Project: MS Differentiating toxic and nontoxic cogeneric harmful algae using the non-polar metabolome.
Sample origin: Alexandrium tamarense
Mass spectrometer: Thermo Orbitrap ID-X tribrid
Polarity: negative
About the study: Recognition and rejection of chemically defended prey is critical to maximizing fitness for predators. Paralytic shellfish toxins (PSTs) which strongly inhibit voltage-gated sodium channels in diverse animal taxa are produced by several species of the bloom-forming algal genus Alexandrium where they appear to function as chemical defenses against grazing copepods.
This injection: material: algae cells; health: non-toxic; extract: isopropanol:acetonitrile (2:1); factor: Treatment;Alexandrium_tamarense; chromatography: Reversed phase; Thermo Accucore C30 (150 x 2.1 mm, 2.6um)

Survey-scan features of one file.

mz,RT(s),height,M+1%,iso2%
384.935,442,1.5e5,-,-
405.017,442,2.0e5,-,-
316.948,442,1.6e5,-,-
226.995,442,1.1e5,-,-
401.005,442,1.1e5,-,-
520.911,442,9.9e4,-,-
452.923,443,1.6e5,-,-
383.014,443,8.7e4,-,-
593.082,443,1.3e5,-,-
1435.959,443,1.2e5,75,-
248.961,444,4.1e5,-,-
180.973,445,1.0e5,-,-
1688.116,445,9.3e4,102,53
1637.969,447,1.2e5,104,-
231.932,447,1.1e5,-,-
773.495,448,1.7e5,84,-
1588.085,449,1.7e5,100,50
463.023,449,7.9e4,-,-
1615.103,449,7.8e4,-,-
1453.932,450,3.9e5,90,45
1411.959,450,2.0e5,96,48
1521.919,450,1.2e5,76,50
499.021,450,8.4e4,-,-
1635.167,451,1.2e5,115,46
401.005,451,9.1e4,-,-
950.433,452,4.5e5,51,-
158.975,452,3.1e5,-,-
1488.053,452,1.3e5,94,50
262.995,452,9.4e4,-,-
351.008,452,7.9e4,-,-
1514.069,453,1.4e5,104,57
1703.157,453,8.3e4,-,-
1567.979,454,8.1e4,53,-
1649.184,455,1.1e5,96,54
351.007,455,7.9e4,-,-
1592.993,455,1.4e5,112,70
452.923,457,1.4e5,-,-
368.999,457,8.2e4,-,-
1602.122,457,8.1e4,79,-
661.030,458,8.0e4,-,-
1435.992,459,2.2e5,81,43
520.911,459,8.5e4,-,-
383.014,461,7.9e4,-,-
351.008,461,7.8e4,-,-
1517.177,462,9.2e4,94,54
1607.008,462,8.9e4,102,66
1616.116,462,2.9e5,134,67
1207.755,462,1.9e5,90,38
1763.028,462,8.0e4,110,83
1413.975,463,1.1e5,74,-
1679.046,465,9.9e4,103,67
1313.944,467,9.4e4,97,65
1542.101,467,2.4e5,95,50
1516.085,467,1.9e5,94,47
1479.150,467,8.8e4,116,68
1621.024,468,3.6e5,108,72
1595.008,468,2.7e5,112,67
351.008,469,9.2e4,-,-
355.019,470,1.7e5,-,-
520.911,470,1.1e5,-,-
1605.030,470,8.1e4,84,61
1580.017,470,8.1e4,-,-
315.007,471,8.3e4,-,-
368.999,471,8.0e4,-,-
351.008,471,9.0e4,-,-
588.897,471,8.6e4,-,-
1630.153,472,2.0e5,102,65
978.464,472,1.8e5,56,-
1703.074,473,3.1e5,132,79
257.052,476,1.4e5,-,-
1644.170,476,3.6e5,82,57
1545.207,476,1.3e5,97,34
747.609,476,1.1e5,-,-
748.616,477,1.0e5,52,-
341.145,480,1.3e5,-,-
1687.080,482,3.3e5,110,85
1456.029,483,8.7e4,84,41
351.008,484,1.0e5,-,-
520.911,486,2.2e5,-,-
588.897,487,1.4e5,-,-
442.894,487,9.9e4,-,-
510.883,487,8.0e4,-,-
238.932,487,7.8e4,-,-
384.935,487,3.9e5,-,-
452.923,487,3.6e5,-,-
374.906,488,1.0e5,-,-
306.919,488,7.9e4,-,-
1470.045,488,1.1e5,59,44
397.889,488,9.1e4,-,-
533.006,491,8.2e4,-,-
487.020,492,1.6e5,-,-
505.011,492,1.3e5,-,-
1693.031,492,9.5e4,133,97
1582.085,492,7.9e4,104,72
1671.049,493,2.9e5,127,93
351.008,494,8.4e4,-,-
174.956,495,1.1e5,-,-
581.022,495,8.4e4,-,-
433.012,496,1.2e5,-,-
353.004,496,1.1e5,-,-
345.104,496,3.4e5,-,-
257.052,496,2.0e5,-,-
479.091,496,1.2e5,-,-
180.973,497,2.9e5,-,-
405.071,497,1.0e5,-,-
351.008,498,8.8e4,-,-
383.014,498,8.2e4,-,-
401.005,500,8.1e4,-,-
497.025,500,8.0e4,-,-
1006.496,500,9.8e4,-,-
551.034,502,1.1e5,-,-
549.018,502,8.9e4,-,-
308.998,502,1.5e5,-,-
724.873,502,1.0e5,-,-
559.020,502,7.8e4,-,-
473.005,504,1.2e5,-,-
300.992,504,1.2e5,-,-
368.999,504,9.1e4,-,-
158.975,504,3.0e5,-,-
341.004,504,1.7e5,-,-
351.008,504,8.5e4,-,-
254.987,504,8.2e4,-,-
515.052,504,7.7e4,-,-
391.001,505,1.6e5,-,-
423.007,505,1.6e5,-,-
385.010,505,1.0e5,-,-
714.844,505,8.3e4,-,-
419.032,506,1.2e5,-,-
656.885,506,1.5e5,-,-
569.022,507,1.2e5,-,-
269.002,509,8.5e4,-,-
1610.115,509,7.8e4,134,80
943.761,511,4.1e5,59,18
368.999,512,8.8e4,-,-
338.988,514,8.2e4,-,-
1624.131,516,1.6e5,110,84
547.022,516,9.2e4,-,-
383.014,516,8.1e4,-,-
435.007,516,1.0e5,-,-
351.008,516,8.8e4,-,-
218.989,517,9.5e4,-,-
276.992,517,1.1e5,-,-
465.018,518,1.2e5,-,-
320.998,518,1.0e5,-,-
262.995,519,8.0e4,-,-
555.007,521,9.1e4,-,-
455.014,522,1.7e5,-,-
408.992,522,9.6e4,-,-
326.988,522,8.2e4,-,-
1034.527,523,2.6e5,56,-
417.017,523,1.0e5,-,-
194.989,523,8.7e4,-,-
336.993,523,8.5e4,-,-
368.999,524,1.0e5,-,-
351.008,524,8.3e4,-,-
242.987,525,1.1e5,-,-
588.897,526,3.9e5,11,-
401.005,526,9.1e4,-,-
578.868,529,1.9e5,-,-
512.880,529,8.1e4,-,-
383.014,529,8.0e4,-,-
724.872,530,1.3e5,-,-
792.860,530,8.7e4,-,-
483.009,531,1.3e5,-,-
351.008,532,8.1e4,-,-
238.932,533,1.2e5,-,-
1337.869,533,8.6e4,106,54
384.935,534,5.1e5,-,-
316.948,534,4.9e5,8,-
442.894,535,2.0e5,-,-
374.906,535,1.6e5,-,-
510.882,536,2.1e5,-,-
306.919,536,1.5e5,-,-
520.911,537,4.4e5,-,-
565.047,537,9.0e4,-,-
646.856,538,1.6e5,-,-
782.831,539,9.2e4,-,-
714.844,540,1.3e5,-,-
656.885,543,2.1e5,-,-
792.860,543,1.1e5,-,-
296.997,543,7.8e4,-,-
318.982,546,8.9e4,-,-
312.992,546,7.7e4,-,-
226.995,546,1.1e5,-,-
683.032,546,7.8e4,-,-
1062.558,549,1.7e5,54,-
370.994,549,1.0e5,-,-
633.036,549,1.1e5,-,-
611.033,549,8.7e4,-,-
724.872,550,1.3e5,-,-
351.008,555,8.1e4,-,-
339.008,555,7.9e4,-,-
356.998,557,8.8e4,-,-
348.992,557,8.2e4,-,-
587.013,558,9.1e4,-,-
565.011,560,8.9e4,-,-
599.013,563,7.7e4,-,-
523.002,564,8.9e4,-,-
485.005,564,8.2e4,-,-
268.986,565,1.0e5,-,-
661.068,565,7.8e4,-,-
593.082,566,1.7e5,-,-
401.005,566,9.3e4,-,-
679.020,566,8.0e4,-,-
429.017,566,7.7e4,-,-
579.027,566,1.0e5,-,-
368.999,566,8.8e4,-,-
711.027,566,8.5e4,-,-
647.052,566,8.1e4,-,-
501.036,568,1.1e5,-,-
437.023,568,1.5e5,-,-
519.027,568,1.2e5,-,-
368.999,569,7.9e4,-,-
230.986,569,7.8e4,-,-
250.995,569,1.3e5,-,-
351.008,569,9.8e4,-,-
675.046,569,8.7e4,-,-
629.024,570,8.5e4,-,-
336.993,570,8.4e4,-,-
693.036,570,8.2e4,-,-
759.045,574,7.8e4,-,-
583.038,574,1.1e5,-,-
561.036,575,9.1e4,-,-
467.014,576,1.1e5,-,-
226.995,578,8.9e4,-,-
601.029,579,1.1e5,-,-
440.998,579,1.1e5,-,-
415.001,579,9.0e4,-,-
383.014,579,7.7e4,-,-
551.037,580,1.2e5,-,-
218.989,580,9.9e4,-,-
715.039,580,9.6e4,-,-
729.055,580,7.8e4,-,-
537.018,581,1.2e5,-,-
533.043,581,1.0e5,-,-
695.032,581,8.5e4,-,-
645.035,581,8.0e4,-,-
501.000,581,7.8e4,-,-
697.048,581,8.4e4,-,-
551.037,588,9.7e4,-,-
619.020,589,1.1e5,-,-
286.993,589,7.9e4,-,-
376.985,592,8.4e4,-,-
368.999,593,8.7e4,-,-
401.005,593,7.7e4,-,-
351.008,596,8.4e4,-,-
365.004,598,8.3e4,-,-
651.026,604,8.6e4,-,-
351.008,604,8.0e4,-,-
368.999,607,7.8e4,-,-
659.071,612,9.7e4,-,-
623.113,632,9.3e4,-,-
238.995,634,8.0e4,-,-
376.903,636,8.3e4,-,-
648.853,638,1.2e5,-,-
173.435,638,9.2e4,-,-
609.098,639,9.3e4,-,-
218.989,644,9.7e4,-,-
611.095,644,8.7e4,-,-
432.865,644,8.2e4,-,-
442.894,648,2.8e5,-,-
638.824,648,9.3e4,-,-
173.435,651,8.4e4,-,-
298.996,653,7.8e4,-,-
625.110,656,1.1e5,-,-
774.799,659,8.9e4,-,-
704.815,662,1.5e5,-,-
1466.973,662,1.1e5,-,-
643.059,664,8.2e4,-,-
645.056,664,9.8e4,-,-
238.932,665,1.3e5,-,-
500.853,665,1.1e5,-,-
173.436,667,8.4e4,-,-
595.082,667,9.2e4,-,-
706.812,667,9.2e4,-,-
570.837,668,8.7e4,-,-
772.802,669,1.3e5,-,-
383.014,670,8.3e4,-,-
673.087,670,8.0e4,-,-
1765.951,673,1.3e5,-,-
631.040,673,1.0e5,-,-
657.075,673,9.8e4,-,-
568.839,677,1.3e5,-,-
580.865,679,1.3e5,-,-
306.919,680,1.9e5,-,-
714.844,682,3.3e5,-,-
609.557,682,7.8e4,-,-
578.868,682,3.5e5,-,-
840.790,682,1.1e5,-,-
444.891,684,1.1e5,-,-
173.436,684,8.7e4,-,-
636.827,684,1.5e5,-,-
716.841,694,1.3e5,-,-
908.777,694,8.7e4,-,-
374.906,695,1.9e5,-,-
510.882,697,3.7e5,10,-
646.856,697,3.5e5,-,-
512.879,699,1.3e5,-,-
784.828,699,9.5e4,-,-
782.831,700,3.0e5,-,-
850.819,701,2.4e5,-,-
986.794,701,1.4e5,-,-
685.864,702,1.1e5,-,-
1054.781,702,9.6e4,-,-
351.008,702,8.8e4,-,-
719.858,702,8.1e4,-,-
918.806,703,1.8e5,-,-
787.846,703,1.6e5,-,-
753.852,703,1.5e5,-,-
855.833,703,1.5e5,-,-
173.435,703,1.1e5,-,-
276.992,703,1.0e5,-,-
821.839,703,8.5e4,-,-
827.356,703,8.4e4,-,-
373.010,703,1.7e5,-,-
387.026,703,1.4e5,-,-
437.023,703,1.4e5,-,-
465.018,703,1.2e5,-,-
417.017,703,1.1e5,-,-
519.027,703,1.1e5,-,-
529.031,703,1.0e5,-,-
194.989,703,9.4e4,-,-
813.480,703,8.8e4,-,-
236.996,703,8.8e4,-,-
665.041,703,8.7e4,-,-
433.012,703,8.5e4,-,-
497.025,703,8.4e4,-,-
200.998,703,8.3e4,-,-
499.020,703,8.1e4,-,-
233.005,703,8.0e4,-,-
383.014,703,8.0e4,-,-
248.996,703,7.8e4,-,-
983.539,704,3.1e5,62,-
844.595,704,1.5e5,-,-
355.019,704,1.4e5,-,-
469.030,704,1.2e5,-,-
976.536,704,1.0e5,-,-
242.987,704,9.6e4,-,-
615.044,704,9.1e4,-,-
445.012,704,8.8e4,-,-
186.999,704,8.5e4,-,-
423.007,704,1.8e5,-,-
323.013,704,1.3e5,-,-
551.034,704,9.8e4,-,-
563.032,704,8.3e4,-,-
996.823,705,4.0e5,21,-
1064.810,705,2.7e5,20,-
1030.817,705,1.4e5,-,-
622.891,705,9.8e4,-,-
604.871,705,9.1e4,-,-
672.859,705,8.7e4,-,-
351.008,705,8.4e4,-,-
1132.798,705,2.2e5,26,-
690.879,705,2.2e5,-,-
826.854,705,2.1e5,23,-
894.841,705,1.8e5,54,-
962.829,705,1.6e5,-,-
1200.785,705,1.4e5,-,-
468.897,705,9.0e4,-,-
451.039,705,8.6e4,-,-
1059.796,705,7.8e4,-,-
180.973,706,2.5e5,-,-
1098.804,706,1.1e5,-,-
1268.773,706,1.1e5,-,-
1166.792,706,9.4e4,-,-
1336.761,706,9.2e4,-,-
740.846,706,7.8e4,-,-
758.866,707,2.7e5,19,-
241.011,707,9.4e4,-,-
226.995,707,1.1e5,-,-
273.017,707,8.3e4,-,-
662.841,709,9.2e4,-,-
526.868,709,1.1e5,-,-
866.804,709,9.9e4,-,-
798.816,709,9.8e4,-,-
730.829,709,9.2e4,-,-
213.015,709,7.8e4,-,-
458.880,710,1.3e5,-,-
594.854,710,9.3e4,-,-
322.904,710,8.6e4,-,-
254.917,710,8.4e4,-,-
159.975,711,9.6e4,-,-
390.892,711,9.5e4,-,-
811.464,713,5.2e5,49,-
975.533,713,4.8e5,63,18
953.529,713,3.2e5,63,-
816.563,713,3.0e5,51,-
648.521,713,2.6e5,-,-
983.539,713,2.4e5,78,-
534.366,713,2.4e5,28,-
916.595,713,1.7e5,54,-
634.505,713,1.7e5,-,-
841.511,713,1.6e5,-,-
839.495,713,1.5e5,-,-
1003.564,713,1.4e5,-,-
815.532,713,1.4e5,-,-
716.508,713,1.2e5,-,-
612.557,713,1.1e5,-,-
606.365,713,1.0e5,-,-
702.493,713,9.6e4,-,-
904.616,713,9.6e4,-,-
912.582,713,8.5e4,-,-
200.859,718,9.4e4,-,-
